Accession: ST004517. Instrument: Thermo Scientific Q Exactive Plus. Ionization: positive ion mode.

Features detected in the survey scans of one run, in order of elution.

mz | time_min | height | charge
634.7282 | 10.23 | 2.1e6 | 3
431.2436 | 10.23 | 2.0e6 | 2
480.5547 | 10.23 | 2.0e6 | 2
422.7303 | 10.23 | 9.6e5 | 2
471.2799 | 10.23 | 8.5e5 | 3
305.1860 | 10.23 | 5.4e5 | -
414.2171 | 10.23 | 5.2e5 | 2
481.3072 | 10.23 | 4.9e5 | -
376.2328 | 10.23 | 4.5e5 | -
607.3122 | 10.24 | 1.1e6 | 1
630.3882 | 10.26 | 2.5e6 | 3
624.7129 | 10.26 | 1.2e6 | 3
619.0371 | 10.26 | 9.9e5 | 3
517.3086 | 10.26 | 7.9e5 | 2
613.3625 | 10.26 | 7.7e5 | 3
119.0855 | 10.26 | 7.4e5 | -
464.5302 | 10.26 | 4.9e5 | 2
460.2731 | 10.26 | 4.6e5 | 2
655.0791 | 10.27 | 3.7e6 | 3
491.5615 | 10.27 | 2.4e6 | 2
491.8122 | 10.27 | 2.4e6 | -
483.0483 | 10.27 | 2.3e6 | 2
487.5556 | 10.27 | 2.2e6 | -
483.2991 | 10.27 | 2.2e6 | -
487.3049 | 10.27 | 2.1e6 | 2
478.7915 | 10.27 | 2.1e6 | 2
479.0423 | 10.27 | 1.8e6 | -
649.4037 | 10.27 | 1.7e6 | 3
643.7282 | 10.27 | 1.7e6 | 3
496.5702 | 10.27 | 1.6e6 | -
638.0526 | 10.27 | 1.4e6 | 3
477.5507 | 10.27 | 1.3e6 | -
477.3014 | 10.27 | 1.1e6 | 2
478.2903 | 10.27 | 8.6e5 | 3
460.2464 | 10.27 | 7.3e5 | 2
492.3149 | 10.27 | 5.3e5 | -
473.0436 | 10.27 | 5.3e5 | 2
479.5443 | 10.27 | 5.0e5 | -
708.4185 | 10.27 | 4.8e5 | 2
483.8004 | 10.27 | 4.7e5 | -
973.6019 | 10.27 | 4.7e5 | 2
497.3060 | 10.28 | 1.9e6 | 3
491.6307 | 10.28 | 1.3e6 | 3
467.3365 | 10.28 | 9.7e5 | 1
485.9552 | 10.28 | 9.6e5 | 3
745.4552 | 10.28 | 9.6e5 | 2
620.3718 | 10.28 | 8.7e5 | 3
488.0572 | 10.28 | 4.9e5 | -
564.2648 | 10.30 | 6.9e5 | 1
488.7697 | 10.31 | 3.3e6 | 2
645.0637 | 10.31 | 2.2e6 | 3
480.2565 | 10.31 | 1.7e6 | 2
488.5573 | 10.31 | 1.7e6 | -
488.8077 | 10.31 | 1.0e6 | -
639.3884 | 10.31 | 9.2e5 | 3
633.7129 | 10.31 | 8.7e5 | 3
475.5367 | 10.31 | 8.0e5 | 2
484.0502 | 10.31 | 7.8e5 | 2
475.7876 | 10.31 | 7.3e5 | -
480.0442 | 10.31 | 6.5e5 | -
479.7936 | 10.31 | 6.5e5 | 2
628.0380 | 10.31 | 5.4e5 | 3
976.5318 | 10.31 | 4.4e5 | 1
502.8187 | 10.32 | 3.1e6 | -
498.5623 | 10.32 | 2.9e6 | -
669.7546 | 10.32 | 2.7e6 | 3
494.0548 | 10.32 | 2.7e6 | 2
502.5679 | 10.32 | 2.6e6 | 2
494.3056 | 10.32 | 2.6e6 | 2
489.7981 | 10.32 | 2.5e6 | 2
498.3113 | 10.32 | 2.4e6 | 2
490.0491 | 10.32 | 2.4e6 | 2
453.2568 | 10.32 | 2.0e6 | 2
658.4036 | 10.32 | 1.6e6 | 3
507.5768 | 10.32 | 1.5e6 | -
664.0791 | 10.32 | 1.5e6 | 3
652.7282 | 10.32 | 1.1e6 | 3
444.7436 | 10.32 | 9.7e5 | 2
635.0477 | 10.32 | 6.7e5 | 3
499.0637 | 10.32 | 5.9e5 | -
382.2799 | 10.32 | 5.8e5 | 1
484.3009 | 10.32 | 4.7e5 | -
492.9662 | 10.34 | 1.1e6 | 3
452.3119 | 10.34 | 1.1e6 | 1
517.6570 | 10.35 | 4.2e6 | 3
511.9815 | 10.35 | 1.9e6 | 1
506.3059 | 10.35 | 1.5e6 | 3
500.6305 | 10.35 | 1.0e6 | 3
539.3219 | 10.35 | 7.3e5 | 2
767.4685 | 10.35 | 6.2e5 | 2
512.6504 | 10.35 | 5.3e5 | -
499.5638 | 10.36 | 1.9e6 | -
499.3129 | 10.36 | 1.9e6 | 2
659.7391 | 10.36 | 1.7e6 | 3
482.2596 | 10.36 | 1.0e6 | 2
486.5432 | 10.36 | 8.0e5 | 2
491.0506 | 10.36 | 7.3e5 | -
486.7939 | 10.36 | 7.3e5 | 1
654.0636 | 10.36 | 6.7e5 | 3
482.5376 | 10.36 | 6.7e5 | 1
490.8003 | 10.36 | 6.6e5 | 2
482.2865 | 10.36 | 6.4e5 | 2
648.3883 | 10.36 | 6.4e5 | 3
495.3074 | 10.36 | 5.6e5 | -
500.0653 | 10.36 | 5.3e5 | -
438.2334 | 10.36 | 5.1e5 | 2
642.7136 | 10.36 | 4.6e5 | 3
513.5744 | 10.38 | 2.8e6 | 2
513.8254 | 10.38 | 2.8e6 | -
509.5687 | 10.38 | 2.6e6 | -
505.3121 | 10.38 | 2.6e6 | -
505.0612 | 10.38 | 2.5e6 | 2
500.8045 | 10.38 | 2.3e6 | 2
501.0555 | 10.38 | 2.3e6 | -
509.3179 | 10.38 | 2.3e6 | 2
684.4300 | 10.38 | 2.0e6 | 3
518.5833 | 10.38 | 1.7e6 | -
678.7545 | 10.38 | 1.2e6 | 3
673.0789 | 10.38 | 9.7e5 | 3
667.4035 | 10.38 | 8.7e5 | 3
495.0565 | 10.38 | 8.5e5 | 2
518.8340 | 10.38 | 7.5e5 | -
505.8136 | 10.38 | 7.0e5 | -
510.0702 | 10.38 | 6.6e5 | -
501.5571 | 10.38 | 6.3e5 | -
514.3269 | 10.38 | 5.6e5 | -
510.7828 | 10.39 | 2.8e6 | 2
502.2695 | 10.39 | 1.4e6 | 2
649.7226 | 10.39 | 6.0e5 | 3
274.1438 | 10.40 | 1.7e6 | 1
674.4145 | 10.40 | 1.3e6 | 3
507.6415 | 10.40 | 1.1e6 | 3
491.8006 | 10.40 | 4.5e5 | -
516.3190 | 10.42 | 2.8e6 | -
510.5703 | 10.42 | 2.7e6 | -
524.8320 | 10.42 | 2.7e6 | -
520.5752 | 10.42 | 2.7e6 | -
510.3195 | 10.42 | 2.6e6 | 2
516.0678 | 10.42 | 2.6e6 | 2
512.0620 | 10.42 | 2.3e6 | -
520.3244 | 10.42 | 2.2e6 | 2
529.5898 | 10.42 | 2.1e6 | -
699.1054 | 10.42 | 1.8e6 | 3
526.6569 | 10.42 | 1.7e6 | 3
520.9815 | 10.42 | 1.4e6 | 1
506.0632 | 10.42 | 8.7e5 | 2
506.3137 | 10.42 | 8.5e5 | -
687.7545 | 10.42 | 8.3e5 | 3
516.8203 | 10.42 | 7.9e5 | -
497.8010 | 10.42 | 7.8e5 | 1
501.8068 | 10.42 | 7.7e5 | 2
502.0572 | 10.42 | 7.3e5 | -
521.0767 | 10.42 | 7.0e5 | -
515.6406 | 10.42 | 7.0e5 | 3
493.5441 | 10.42 | 6.9e5 | -
497.5503 | 10.42 | 6.7e5 | 2
608.2911 | 10.42 | 6.2e5 | 1
512.5642 | 10.42 | 6.1e5 | -
511.0721 | 10.42 | 5.7e5 | -
521.6502 | 10.42 | 5.6e5 | -
353.2476 | 10.42 | 5.3e5 | -
789.4816 | 10.42 | 5.2e5 | 2
663.0634 | 10.42 | 4.6e5 | 3
668.7392 | 10.42 | 4.5e5 | 3
511.8112 | 10.43 | 2.7e6 | 2
524.5810 | 10.43 | 2.4e6 | 2
475.2698 | 10.43 | 2.3e6 | 2
466.7566 | 10.43 | 1.1e6 | 1
525.3337 | 10.43 | 8.3e5 | -
693.4299 | 10.43 | 7.5e5 | 3
561.3351 | 10.43 | 7.5e5 | 2
458.2434 | 10.43 | 5.8e5 | -
682.0790 | 10.43 | 5.7e5 | 3
664.3983 | 10.43 | 4.9e5 | 3
609.3279 | 10.44 | 1.5e6 | -
504.2726 | 10.44 | 1.1e6 | 2
503.0583 | 10.44 | 4.4e5 | -
521.3265 | 10.46 | 2.4e6 | 2
521.5768 | 10.46 | 2.2e6 | 2
508.5562 | 10.46 | 9.2e5 | 2
504.3003 | 10.46 | 9.1e5 | 2
689.0898 | 10.46 | 7.7e5 | 3
508.8072 | 10.46 | 7.6e5 | 1
504.5504 | 10.46 | 6.8e5 | -
547.0074 | 10.47 | 3.9e6 | 3
531.5816 | 10.47 | 3.3e6 | -
527.3251 | 10.47 | 3.1e6 | -
535.8383 | 10.47 | 3.1e6 | -
535.5874 | 10.47 | 3.0e6 | 2
531.3310 | 10.47 | 2.9e6 | 2
527.0742 | 10.47 | 2.8e6 | 2
532.7956 | 10.47 | 2.7e6 | 2
522.8175 | 10.47 | 2.7e6 | 2
523.0683 | 10.47 | 2.3e6 | 2
540.5961 | 10.47 | 1.9e6 | -
541.3317 | 10.47 | 1.8e6 | 3
535.6564 | 10.47 | 1.3e6 | 3
524.2823 | 10.47 | 1.2e6 | 2
713.7806 | 10.47 | 1.2e6 | 3
522.3156 | 10.47 | 1.2e6 | 3
